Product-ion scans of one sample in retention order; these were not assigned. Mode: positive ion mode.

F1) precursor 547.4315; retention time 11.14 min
strong (>30%): 235.132
medium (5-30%): 104.010 149.134 160.120 199.164 289.181 289.208 337.111 545.414 547.431

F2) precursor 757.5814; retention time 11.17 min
strong (>30%): 753.620 757.574
medium (5-30%): 150.135 227.200 228.210 241.195 309.277 341.233 754.628 755.564

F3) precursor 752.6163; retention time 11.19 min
strong (>30%): 227.200 752.609
medium (5-30%): 131.069 228.204 310.278 311.293 749.570 749.618 750.537 750.586

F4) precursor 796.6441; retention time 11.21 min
strong (>30%): 227.198
medium (5-30%): 228.204 283.260 325.197 337.272 338.276 493.386 599.509 796.635
weak (<5%): 339.280

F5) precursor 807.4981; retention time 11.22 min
strong (>30%): 337.102 493.383
medium (5-30%): 283.263 338.104 381.254 494.383
weak (<5%): 284.265 307.263 309.277 495.387

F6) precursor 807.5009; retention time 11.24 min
strong (>30%): 337.103 493.385 494.389
medium (5-30%): 283.262 338.107 495.393
weak (<5%): 323.256 381.259

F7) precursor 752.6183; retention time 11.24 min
strong (>30%): 227.199 752.611
medium (5-30%): 228.206 311.291 469.285 749.558 750.590
weak (<5%): 271.252 493.385 749.654

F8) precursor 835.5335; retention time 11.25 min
strong (>30%): 365.135 493.384
medium (5-30%): 309.279 366.138 494.388
weak (<5%): 381.252 495.389 764.556 831.659 833.603

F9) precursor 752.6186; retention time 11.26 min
strong (>30%): 227.199 752.612
medium (5-30%): 228.202 748.572 749.565 750.570
weak (<5%): 133.086 311.297 313.309 749.611

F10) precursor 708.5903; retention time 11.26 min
strong (>30%): 227.200 708.582
medium (5-30%): 228.201 311.299 312.297 365.135 366.140
weak (<5%): 177.113 309.276 705.524

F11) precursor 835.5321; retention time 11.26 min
strong (>30%): 309.277 365.134 493.385 494.388
medium (5-30%): 239.151 366.135 832.652
weak (<5%): 157.119 764.557 833.705

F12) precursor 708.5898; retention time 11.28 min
strong (>30%): 227.199 365.134 708.586
medium (5-30%): 228.203 311.292 312.293 366.143
weak (<5%): 177.112 183.217 309.279

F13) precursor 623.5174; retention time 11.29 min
strong (>30%): 623.520
medium (5-30%): 227.199 389.252 447.290 505.327 506.336 563.381 619.401 621.414 621.473

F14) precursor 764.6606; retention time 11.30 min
strong (>30%): 283.262
medium (5-30%): 284.264
weak (<5%): 183.211 307.263 309.274 762.588

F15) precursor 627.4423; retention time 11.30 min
strong (>30%): 175.133 233.173 283.259 447.285 563.381 624.531 625.503
medium (5-30%): 323.256 505.340 621.417

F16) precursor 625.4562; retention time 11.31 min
strong (>30%): 623.520
medium (5-30%): 117.092 175.133 233.175 380.246 389.248 447.291 505.327 563.365 621.416

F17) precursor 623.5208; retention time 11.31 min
strong (>30%): 227.200 623.524
medium (5-30%): 115.073 211.092 233.175 447.291 503.312 505.334 621.418 621.466

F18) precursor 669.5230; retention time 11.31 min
strong (>30%): 669.526
medium (5-30%): 323.258 365.138 383.219 385.247 387.248 599.458 666.567 667.482 667.544

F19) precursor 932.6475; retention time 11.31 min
strong (>30%): 186.123 679.468 737.499 929.165 929.667 930.163 930.662 932.649
medium (5-30%): 175.132 233.177

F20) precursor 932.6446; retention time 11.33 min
strong (>30%): 929.164 929.667 930.172 930.659 932.649
medium (5-30%): 117.092 215.142 273.185 621.414 679.459

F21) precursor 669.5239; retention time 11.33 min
strong (>30%): 669.523
medium (5-30%): 325.198 365.133 383.220 385.233 387.249 599.454 666.578 667.489 667.544

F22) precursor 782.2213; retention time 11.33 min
strong (>30%): 175.132 283.265 447.288 467.307 505.331 679.458 737.508 779.577 779.694 780.670

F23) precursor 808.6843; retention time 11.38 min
strong (>30%): 283.262 284.265 493.383
medium (5-30%): 133.086 307.263 325.267 337.101 494.383 806.559 808.677

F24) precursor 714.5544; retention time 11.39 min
strong (>30%): 714.555
medium (5-30%): 241.101 283.267 323.255 429.265 431.274 643.460 711.508 712.516 712.576

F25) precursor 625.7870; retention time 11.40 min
strong (>30%): 117.089 175.133 233.174 331.207 389.249 447.292 505.335 563.373 621.418 623.517

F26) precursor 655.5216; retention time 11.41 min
strong (>30%): 309.277
medium (5-30%): 310.283 337.102 338.107 339.108 653.507
weak (<5%): 197.116 345.202 369.242 655.526

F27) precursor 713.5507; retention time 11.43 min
strong (>30%): 713.551
medium (5-30%): 227.201 228.202 233.074 427.283 429.262 643.477 710.597 711.532 711.596

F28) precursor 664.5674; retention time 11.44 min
strong (>30%): 227.200
medium (5-30%): 228.203
weak (<5%): 130.062 310.283 312.296 325.193 343.221 383.225 599.458 662.539

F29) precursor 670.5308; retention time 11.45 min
strong (>30%): 670.529
medium (5-30%): 323.261 365.138 383.220 384.217 387.252 389.235 667.495 667.550 668.565

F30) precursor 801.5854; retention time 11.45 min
strong (>30%): 799.600 801.583
medium (5-30%): 145.102 309.280 438.282 485.364 733.517 736.656 797.584 798.596

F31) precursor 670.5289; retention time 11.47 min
strong (>30%): 387.250 670.525
medium (5-30%): 323.259 343.221 365.134 383.213 384.217 667.490 667.556 668.487

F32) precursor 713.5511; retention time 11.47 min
strong (>30%): 713.551
medium (5-30%): 227.199 228.203 429.259 643.454 644.464 709.580 710.594 711.512 711.588

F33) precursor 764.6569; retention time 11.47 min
strong (>30%): 283.261
medium (5-30%): 177.108 260.239 284.266 285.267 307.265 309.282 351.218 761.565 764.656

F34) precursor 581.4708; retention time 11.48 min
strong (>30%): 299.159 581.475
medium (5-30%): 147.116 183.105 239.152 271.130 517.357 523.418 578.488 579.495

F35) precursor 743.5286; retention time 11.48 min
strong (>30%): 309.276 741.557
medium (5-30%): 226.948 291.210 310.275 544.514 739.609 740.580 740.621 741.649

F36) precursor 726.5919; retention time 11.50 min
strong (>30%): 726.594
medium (5-30%): 262.250 724.565
weak (<5%): 95.086 149.094 263.257 283.260 403.241 723.555 724.493

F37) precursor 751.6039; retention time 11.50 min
strong (>30%): 227.198 751.602
medium (5-30%): 139.108 147.122 228.205 309.276 310.280 311.292 312.299 749.598

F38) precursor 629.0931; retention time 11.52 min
strong (>30%): 283.263 629.092
medium (5-30%): 117.092 389.251 447.296 505.333 563.374 621.415 625.502 626.503

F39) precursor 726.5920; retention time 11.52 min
strong (>30%): 726.594
medium (5-30%): 723.564 724.597
weak (<5%): 262.249 283.260 284.265 289.137 409.267 546.519 724.558

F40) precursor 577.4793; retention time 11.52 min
strong (>30%): 227.199 575.461 577.475
medium (5-30%): 121.075 131.083 183.101 228.204 283.266 319.224 443.369

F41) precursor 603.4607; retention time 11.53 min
strong (>30%): 319.187 320.191
medium (5-30%): 317.168 321.190 345.236 365.130 600.463 601.477 601.527 603.464

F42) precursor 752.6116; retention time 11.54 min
strong (>30%): 227.200 752.608
medium (5-30%): 228.192 262.249 310.274 311.293 312.292 467.283 558.517 750.537

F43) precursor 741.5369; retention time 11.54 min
strong (>30%): 739.602 741.539
medium (5-30%): 115.076 233.176 309.276 545.365 621.417 737.505 738.590 739.531

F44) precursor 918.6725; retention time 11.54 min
strong (>30%): 157.122 175.116 233.173 291.215 778.611 915.597 915.669 916.607 916.673 917.125

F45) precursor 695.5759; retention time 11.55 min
strong (>30%): 695.578
medium (5-30%): 283.259 311.291 325.209 411.243 412.250 625.470 693.468 693.530 693.585

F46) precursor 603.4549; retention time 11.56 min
strong (>30%): 319.185
medium (5-30%): 291.149 317.173 320.191 600.459 601.438 601.472 603.461
weak (<5%): 301.172 365.135

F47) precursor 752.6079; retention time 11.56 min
strong (>30%): 227.199 752.604
medium (5-30%): 255.226 283.260 311.294 471.296 749.498 749.547 750.506 750.565

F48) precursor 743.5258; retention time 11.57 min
strong (>30%): 309.276 741.543 741.579 743.532
medium (5-30%): 157.120 233.172 310.279 397.379 739.596 740.603

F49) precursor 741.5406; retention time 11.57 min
strong (>30%): 739.599
medium (5-30%): 117.091 157.121 175.131 283.263 291.212 302.209 309.274 447.291 737.518

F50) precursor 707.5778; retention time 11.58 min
strong (>30%): 365.134 707.576
medium (5-30%): 227.200 311.293 312.298 366.132
weak (<5%): 228.204 283.264 309.277 704.518

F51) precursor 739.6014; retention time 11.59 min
strong (>30%): 737.624 739.607
medium (5-30%): 175.131 233.173 389.247 599.461 605.458 736.579 737.496 737.532

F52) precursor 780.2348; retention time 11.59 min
strong (>30%): 117.090 283.262 778.580 778.669
medium (5-30%): 157.123 175.129 297.280 621.417 679.462 777.598

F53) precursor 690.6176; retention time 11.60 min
strong (>30%): 283.262
medium (5-30%): 157.122 167.102 284.265 285.273 404.243 621.443 687.501 688.391 688.517

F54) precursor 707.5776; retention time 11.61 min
strong (>30%): 365.135 707.578
medium (5-30%): 227.201 310.280 311.292 366.135
weak (<5%): 283.270 309.275 312.294 705.546

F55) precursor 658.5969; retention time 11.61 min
strong (>30%): 309.278
medium (5-30%): 217.120 310.283 311.289 317.164 373.232 375.251
weak (<5%): 94.074 283.264 656.508

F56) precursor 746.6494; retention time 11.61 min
strong (>30%): 309.279
medium (5-30%): 310.282 311.289 351.221 743.545 744.550 744.579 744.830 746.647
weak (<5%): 525.857

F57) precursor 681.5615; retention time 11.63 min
strong (>30%): 681.562
medium (5-30%): 284.268 337.104 365.136 366.138
weak (<5%): 283.261 285.265 338.107 401.233 679.543

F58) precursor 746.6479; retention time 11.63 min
strong (>30%): 309.277
medium (5-30%): 310.279 311.285 676.577 743.555 744.509 744.578 744.847
weak (<5%): 97.065 226.948

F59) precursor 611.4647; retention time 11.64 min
strong (>30%): 299.162 309.275 611.467
medium (5-30%): 151.112 300.162 303.196 327.191 608.425 609.342 609.499

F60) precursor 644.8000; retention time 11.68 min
strong (>30%): 175.134 186.122 283.262 313.202 387.234 389.254 447.302 503.313 505.334 561.356

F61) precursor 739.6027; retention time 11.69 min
strong (>30%): 739.602
medium (5-30%): 234.178 283.265 331.206 411.364 447.301 505.329 563.375 737.501 737.586

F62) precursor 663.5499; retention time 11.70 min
strong (>30%): 663.550
medium (5-30%): 227.198 311.290
weak (<5%): 209.113 228.203 309.276 310.283 312.293 383.222 661.473

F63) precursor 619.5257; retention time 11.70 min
strong (>30%): 227.199 619.523
medium (5-30%): 283.261 305.168 311.293 617.476
weak (<5%): 175.129 228.206 306.171 310.279

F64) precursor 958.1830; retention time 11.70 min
strong (>30%): 117.090 175.132 233.174 955.675 956.206 958.182
medium (5-30%): 157.124 215.142 291.223 954.700

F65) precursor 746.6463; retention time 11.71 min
strong (>30%): 309.276 310.281 676.586 744.842
medium (5-30%): 264.268 309.234 311.291 505.335 677.603 743.575

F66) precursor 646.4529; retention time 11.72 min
strong (>30%): 117.091 175.131 233.176 283.261 387.236 447.294 505.331 563.373 621.417 643.488

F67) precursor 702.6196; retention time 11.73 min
strong (>30%): 309.276
medium (5-30%): 310.279 311.292 312.296 365.132 645.360
weak (<5%): 133.087 226.955 419.244 646.373

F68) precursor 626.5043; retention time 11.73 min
strong (>30%): 183.101 195.103 277.182 295.188 317.174 626.503
medium (5-30%): 196.107 213.110 389.252 624.463

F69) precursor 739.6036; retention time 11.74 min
strong (>30%): 737.567 739.607
medium (5-30%): 117.094 157.121 175.129 283.260 411.357 563.375 737.496 737.609

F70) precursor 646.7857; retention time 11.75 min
strong (>30%): 117.092 175.133 186.121 233.175 283.262 389.255 505.329 563.371 621.418 622.418

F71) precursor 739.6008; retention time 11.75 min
strong (>30%): 621.414 739.607
medium (5-30%): 159.135 283.262 389.249 505.330 563.374 679.443 737.503 737.588

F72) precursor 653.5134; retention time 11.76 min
strong (>30%): 337.104 651.545
medium (5-30%): 153.093 309.279 338.106 356.352 367.224 369.239 370.237 653.512

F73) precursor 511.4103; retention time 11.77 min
strong (>30%): 227.139 422.469 511.410
medium (5-30%): 228.151 240.269
weak (<5%): 89.057 109.068 117.077 121.099 281.272

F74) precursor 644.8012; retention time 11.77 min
strong (>30%): 117.090 175.133 186.122 233.173 283.260 389.253 447.290 505.331 563.373 621.418

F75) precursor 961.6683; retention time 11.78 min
strong (>30%): 175.132 958.186 958.691 959.188 959.680 961.675
medium (5-30%): 157.122 339.288 563.372 960.167

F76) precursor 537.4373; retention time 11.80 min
strong (>30%): 137.092 227.136 227.199 229.207 251.254 262.253 264.275 282.276 365.140 535.478

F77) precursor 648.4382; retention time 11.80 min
strong (>30%): 283.263 337.103 447.293 505.331 648.437
medium (5-30%): 175.132 233.174 389.253 563.375 621.415

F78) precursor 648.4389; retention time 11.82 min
strong (>30%): 283.261 337.104 389.249 447.290 505.327 621.414 648.438
medium (5-30%): 157.124 175.132 563.373

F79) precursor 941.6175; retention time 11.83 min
strong (>30%): 941.612
medium (5-30%): 118.095 145.086 226.954 233.181 533.316 577.517 765.493 853.594 937.679

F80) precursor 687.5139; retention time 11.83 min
strong (>30%): 283.260 401.228 403.245 685.500 687.515
medium (5-30%): 377.233 402.230 404.247 684.537 684.570

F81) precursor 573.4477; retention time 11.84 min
strong (>30%): 227.199 233.112 283.262 573.450
medium (5-30%): 228.202 255.230 261.141 263.159 284.264 291.192

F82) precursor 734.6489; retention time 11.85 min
strong (>30%): 283.262 297.278
medium (5-30%): 115.074 273.166 284.268 298.283 311.291 339.324 732.625 734.657

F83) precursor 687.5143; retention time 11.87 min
strong (>30%): 283.266 401.228 403.245 685.504 687.517
medium (5-30%): 147.112 297.279 402.227 404.248 685.597

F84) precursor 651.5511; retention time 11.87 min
strong (>30%): 337.103 648.440 648.775
medium (5-30%): 338.107 367.223 648.107 649.112 649.450 649.527 651.549

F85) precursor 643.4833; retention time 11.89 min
strong (>30%): 117.091 175.132 233.173 283.261 389.249 447.291 505.333 563.376 621.418 641.503

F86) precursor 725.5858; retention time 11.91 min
strong (>30%): 725.588
medium (5-30%): 283.261 284.266 723.573
weak (<5%): 95.087 285.276 411.360 441.284 443.295 469.302

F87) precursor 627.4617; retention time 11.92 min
strong (>30%): 471.376 625.500
medium (5-30%): 167.106 279.190 283.256 317.171 319.187 371.255 447.300 472.383

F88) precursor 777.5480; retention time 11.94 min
strong (>30%): 255.233 283.263 777.555
medium (5-30%): 110.103 284.262 297.278 311.291 337.300 497.304 757.601

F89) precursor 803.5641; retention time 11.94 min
strong (>30%): 803.565
medium (5-30%): 301.175 389.249 493.351 496.321 521.313 523.331 547.413 801.574 801.615

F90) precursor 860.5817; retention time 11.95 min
strong (>30%): 792.593 793.592
medium (5-30%): 157.123 243.218 289.214 425.387 679.457 794.618 857.653 858.649

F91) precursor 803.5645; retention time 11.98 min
strong (>30%): 803.564
medium (5-30%): 153.087 235.169 309.282 447.291 547.407 554.368 795.549 799.656 801.594

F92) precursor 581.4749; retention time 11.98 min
strong (>30%): 579.492 581.470
medium (5-30%): 109.085 109.100 133.098 183.078 195.132 228.206 301.174 323.195

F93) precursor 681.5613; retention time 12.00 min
strong (>30%): 337.104 365.136 681.560
medium (5-30%): 283.264 284.264 366.136 395.260 397.270 679.533
weak (<5%): 227.200

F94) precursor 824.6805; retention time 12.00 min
strong (>30%): 255.231 256.236 824.687
medium (5-30%): 177.109 283.262 821.637 822.550 822.609 822.690 822.903

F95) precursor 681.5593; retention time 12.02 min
strong (>30%): 337.101 365.133 681.561
medium (5-30%): 151.112 283.259 338.104 366.136 395.258 397.262 679.542

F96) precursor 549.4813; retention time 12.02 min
strong (>30%): 549.483
medium (5-30%): 93.066 157.094 161.124 193.019 227.197 276.264 286.261 404.321 547.405

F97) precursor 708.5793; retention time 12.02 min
strong (>30%): 311.291 365.135 708.578
medium (5-30%): 149.135 195.137 240.141 312.296 366.138 427.271 705.522

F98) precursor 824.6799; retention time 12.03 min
strong (>30%): 255.231 824.684
medium (5-30%): 157.123 201.157 256.233 283.264 297.275 822.546 822.695 822.894

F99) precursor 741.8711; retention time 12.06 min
strong (>30%): 233.176 739.598
medium (5-30%): 117.090 175.133 215.140 409.266 438.285 447.294 505.327 679.455

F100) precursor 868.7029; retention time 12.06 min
strong (>30%): 255.230 868.702
medium (5-30%): 256.235 283.266 284.266 507.321 865.623 865.686 866.573 866.660

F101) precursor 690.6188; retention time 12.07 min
strong (>30%): 283.262 284.265 297.278 298.285 403.244
medium (5-30%): 255.230 311.289 404.243 687.508 688.536

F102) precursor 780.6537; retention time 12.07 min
strong (>30%): 255.230
medium (5-30%): 283.261 284.270 297.278 311.290 777.545 777.596 778.593 778.673 780.647

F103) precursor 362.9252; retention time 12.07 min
strong (>30%): 105.033 158.961 163.075 164.079
medium (5-30%): 163.114 226.946 241.151 243.105 261.102 318.138

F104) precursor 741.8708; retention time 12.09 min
strong (>30%): 117.090 175.129 233.174 447.287 739.600
medium (5-30%): 291.214 389.251 563.368 621.415 679.448

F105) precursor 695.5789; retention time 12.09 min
strong (>30%): 695.580
medium (5-30%): 151.116 226.950 255.237 283.262 309.285 413.270 692.535 693.572 693.610

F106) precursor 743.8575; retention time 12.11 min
strong (>30%): 175.130 186.122 233.172 447.301 505.334 563.377 679.469 737.505 740.604 741.571

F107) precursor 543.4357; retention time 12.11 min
strong (>30%): 259.165 283.261
medium (5-30%): 201.087 241.856 260.168 284.265 287.238 527.384 541.423 543.439

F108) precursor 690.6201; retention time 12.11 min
strong (>30%): 283.262 687.513
medium (5-30%): 183.101 255.232 284.265 297.277 311.294 403.242 404.248 435.287

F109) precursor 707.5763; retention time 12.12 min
strong (>30%): 311.296 365.132 366.138 707.582
medium (5-30%): 113.133 309.275 453.299 704.615 705.481 705.558

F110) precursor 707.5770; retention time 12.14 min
strong (>30%): 311.292 365.135 707.579
medium (5-30%): 283.265 309.277 312.302 337.099 339.266 366.136 705.547

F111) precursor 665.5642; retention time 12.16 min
strong (>30%): 663.553 665.563
medium (5-30%): 115.075 117.093 175.133 233.172 325.199 365.133 409.269 447.287

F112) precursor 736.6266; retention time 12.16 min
strong (>30%): 255.230 283.266
medium (5-30%): 117.094 151.111 183.211 233.169 256.238 284.264 297.279 299.282

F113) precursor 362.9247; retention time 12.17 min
strong (>30%): 105.033 163.075
medium (5-30%): 107.042 158.963 164.078 243.094 324.211 328.958 360.253 360.363

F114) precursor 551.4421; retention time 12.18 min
strong (>30%): 295.202 549.489
medium (5-30%): 121.103 551.449
weak (<5%): 85.108 89.060 95.086 119.077 296.201 355.301

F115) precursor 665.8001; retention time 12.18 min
strong (>30%): 663.553
medium (5-30%): 157.124 233.174 365.135 447.293 511.406 563.373
weak (<5%): 117.094 226.949 409.272

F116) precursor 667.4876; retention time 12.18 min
strong (>30%): 664.556 665.563
medium (5-30%): 227.144 365.130 383.223 387.252 445.273 505.335 511.413 621.424

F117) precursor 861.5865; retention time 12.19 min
strong (>30%): 792.594 793.592
medium (5-30%): 133.104 175.136 215.195 311.298 794.591 794.621 795.562 859.648

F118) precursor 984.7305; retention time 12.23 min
strong (>30%): 115.076 117.090 157.119 159.139 175.133 215.152 233.174 349.261 621.411 795.545

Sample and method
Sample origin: Homo sapiens
Acquired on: maXis
Study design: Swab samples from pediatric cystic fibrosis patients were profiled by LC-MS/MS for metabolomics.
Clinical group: pediatric cystic fibrosis
Method: maXis LC-MS/MS
Title: Pediatric CF samples
